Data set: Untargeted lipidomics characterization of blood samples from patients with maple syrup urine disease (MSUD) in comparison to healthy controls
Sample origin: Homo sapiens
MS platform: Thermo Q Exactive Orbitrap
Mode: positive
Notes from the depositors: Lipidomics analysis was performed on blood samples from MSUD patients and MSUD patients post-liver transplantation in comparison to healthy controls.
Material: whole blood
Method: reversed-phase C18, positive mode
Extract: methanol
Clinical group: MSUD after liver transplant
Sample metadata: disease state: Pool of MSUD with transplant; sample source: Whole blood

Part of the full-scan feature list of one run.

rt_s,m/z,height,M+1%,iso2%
22,389.1492,2.4e5,-,-
22,373.1754,1.7e5,-,-
22,277.2164,1.4e5,-,-
22,335.2195,1.4e5,-,-
22,550.2769,1.1e5,-,-
22,262.9779,1.0e5,-,-
23,295.2268,1.9e5,-,-
23,330.2640,1.7e5,-,-
24,429.2404,1.0e5,26,-
24,347.1831,7.7e4,-,-
24,319.2268,5.0e4,-,-
26,147.1129,2.8e5,-,-
26,410.2749,1.3e5,-,-
26,133.0973,9.3e4,-,-
26,375.1930,7.3e4,-,-
26,585.2706,7.0e4,-,-
26,419.1832,6.9e4,-,-
26,400.2695,6.5e4,-,-
26,445.1988,6.2e4,-,-
26,288.9484,4.9e4,-,-
26,158.0404,4.9e4,-,-
26,301.2164,4.8e4,-,-
26,331.1517,4.4e4,-,-
26,245.1150,4.2e4,-,-
26,316.0696,3.7e4,-,-
26,293.2108,3.5e4,-,-
26,206.0276,3.1e4,-,-
26,350.0582,3.0e4,-,-
26,247.0040,2.8e4,-,-
27,447.2146,5.7e4,-,-
27,175.1191,4.9e4,-,-
27,349.1777,4.5e4,-,-
27,415.1888,4.2e4,-,-
27,379.1881,3.4e4,-,-
27,277.0838,3.2e4,-,-
27,225.0589,2.9e4,-,-
27,339.1207,2.3e4,-,-
28,574.2912,1.7e5,-,-
28,286.1438,1.6e5,-,-
28,289.1412,1.4e5,16,-
28,351.0995,1.3e5,19,-
28,469.1622,9.5e4,-,-
28,572.2743,8.2e4,-,-
28,381.1099,5.9e4,-,-
28,511.1941,5.5e4,-,-
28,440.3371,5.5e4,-,-
28,467.1677,5.3e4,-,-
28,325.1046,4.5e4,-,-
28,341.0035,4.4e4,-,-
28,148.0605,4.4e4,-,-
28,315.0838,4.2e4,-,-
28,381.2041,3.8e4,-,-
28,157.0457,3.5e4,-,-
28,411.2684,3.4e4,-,-
28,327.1206,3.4e4,-,-
28,397.1776,3.3e4,-,-
28,353.2090,3.1e4,-,-
28,307.1670,3.0e4,-,-
28,315.1319,2.9e4,-,-
28,255.0994,2.9e4,-,-
28,179.1067,2.4e4,-,-
30,269.1284,2.0e5,-,-
30,536.3349,1.4e5,37,-
30,350.0155,1.1e5,-,-
30,534.3185,8.2e4,40,-
30,534.2821,7.2e4,-,-
30,297.1335,4.4e4,-,-
30,403.1879,4.0e4,-,-
30,309.1099,3.7e4,-,-
30,265.0837,2.8e4,-,-
30,287.1255,2.4e4,-,-
30,239.0681,2.0e4,-,-
31,570.2464,1.9e5,33,-
31,551.1445,1.7e5,32,-
31,322.9929,1.1e5,-,-
31,341.0703,1.0e5,-,-
31,535.1705,9.1e4,-,-
31,346.0097,7.5e4,-,-
31,499.1151,6.6e4,-,-
31,492.2720,6.1e4,-,-
31,183.0617,4.9e4,-,-
31,267.0994,4.6e4,-,-
31,614.1612,4.3e4,-,-
31,349.0180,4.2e4,-,-
31,147.0804,4.2e4,-,-
31,275.1254,3.3e4,-,-
31,501.2807,3.2e4,-,-
31,332.0484,2.9e4,-,-
31,604.2067,2.8e4,-,-
31,366.9615,2.2e4,-,-
31,139.0867,2.1e4,-,-
31,325.1413,2.1e4,-,-
31,331.2266,1.9e4,-,-
32,460.2690,3.3e5,31,-
32,281.1384,2.3e5,17,-
32,516.3320,2.1e5,30,-
32,500.3006,1.9e5,34,-
32,474.2847,1.5e5,40,93
32,372.3194,1.5e5,-,-
32,277.1049,1.3e5,-,-
32,344.2796,7.6e4,-,-
32,206.0777,7.5e4,-,-
32,397.2011,6.6e4,-,-
32,544.3634,6.2e4,-,-
32,428.0371,5.9e4,-,-
32,272.0176,5.3e4,-,-
32,562.3135,5.0e4,-,-
32,295.1178,3.8e4,-,-
32,514.3168,3.5e4,-,-
32,537.1662,2.6e4,-,-
32,295.0944,2.3e4,-,-
32,317.1362,2.3e4,-,-
32,297.1099,2.2e4,-,-
32,305.1363,2.0e4,-,-
33,381.2513,9.6e4,-,-
33,343.2954,5.9e4,-,-
33,311.1255,5.9e4,-,-
33,449.2304,4.4e4,-,-
33,135.0807,3.5e4,-,-
33,560.3341,2.1e4,-,-
33,164.1284,1.8e4,-,-
35,233.0787,3.2e5,10,9
35,266.9667,2.2e5,-,-
35,500.2773,1.0e5,-,-
35,244.1032,7.8e4,-,-
35,352.2247,7.2e4,-,-
35,839.3530,6.9e4,36,-
35,231.0995,6.2e4,-,-
35,166.0518,5.4e4,-,-
35,185.0822,5.4e4,-,-
35,195.1018,4.2e4,-,-
35,307.0835,3.9e4,-,-
35,202.1289,3.4e4,-,-
35,271.2268,3.1e4,-,-
35,143.0554,2.7e4,-,-
35,273.1098,2.0e4,-,-
35,180.1021,1.8e4,-,-
35,237.1488,1.6e4,-,-
35,169.0375,1.4e4,-,-
35,218.1389,1.4e4,-,-
36,367.2381,1.6e5,30,-
36,295.2269,1.6e5,18,-
36,445.2465,1.6e5,25,-
36,277.2163,1.2e5,22,-
36,404.2197,1.0e5,-,-
36,538.3509,8.7e4,23,-
36,158.1654,8.6e4,-,-
36,434.2078,7.4e4,-,-
36,474.2984,7.4e4,-,-
36,189.0525,7.4e4,-,-
36,333.1827,6.9e4,27,-
36,317.2101,3.7e4,-,-
36,144.1020,3.6e4,-,-
36,247.0944,2.3e4,-,-
36,303.1207,2.1e4,-,-
36,301.1412,2.0e4,-,-
36,274.0131,1.8e4,-,-
36,365.1363,1.8e4,-,-
36,337.1048,1.6e4,-,-
37,405.2042,1.1e5,22,-
37,496.3037,1.0e5,28,-
37,546.3213,7.9e4,-,-
37,353.0788,4.5e4,-,-
37,190.0033,3.2e4,-,-
37,337.2738,2.1e4,-,-
37,512.3358,1.6e4,-,-
39,478.2933,8.8e4,29,-
39,370.2956,3.2e4,-,-
39,518.2879,2.9e4,-,-
39,299.1389,2.5e4,-,-
39,193.1225,1.7e4,-,-
39,204.0904,1.2e4,-,-
40,378.2407,2.8e5,20,-
40,494.2882,5.9e4,27,-
40,467.1834,5.7e4,-,-
40,407.1387,3.4e4,-,-
40,487.2807,3.3e4,-,-
40,262.2531,2.9e4,-,-
40,283.1444,2.1e4,-,-
40,359.1965,1.4e4,-,-
40,271.1532,1.3e4,-,-
41,524.3718,6.5e4,-,-
41,509.3359,5.3e4,-,-
41,303.2320,5.0e4,-,-
41,369.1829,3.0e4,-,-
41,224.0630,2.3e4,-,-
42,223.0639,1.9e5,-,-
42,414.3370,7.5e4,-,-
42,283.1216,3.7e4,-,-
42,407.2201,3.1e4,-,-
42,522.3559,1.7e4,-,-
42,233.1495,1.3e4,-,-
42,145.1338,1.0e4,-,-
44,987.4606,4.9e4,48,-
44,528.3091,4.0e4,-,-
44,270.3157,2.9e4,-,-
44,373.3225,2.2e4,-,-
44,464.3147,2.1e4,-,-
44,335.2215,1.6e4,-,-
45,279.2321,1.3e5,19,-
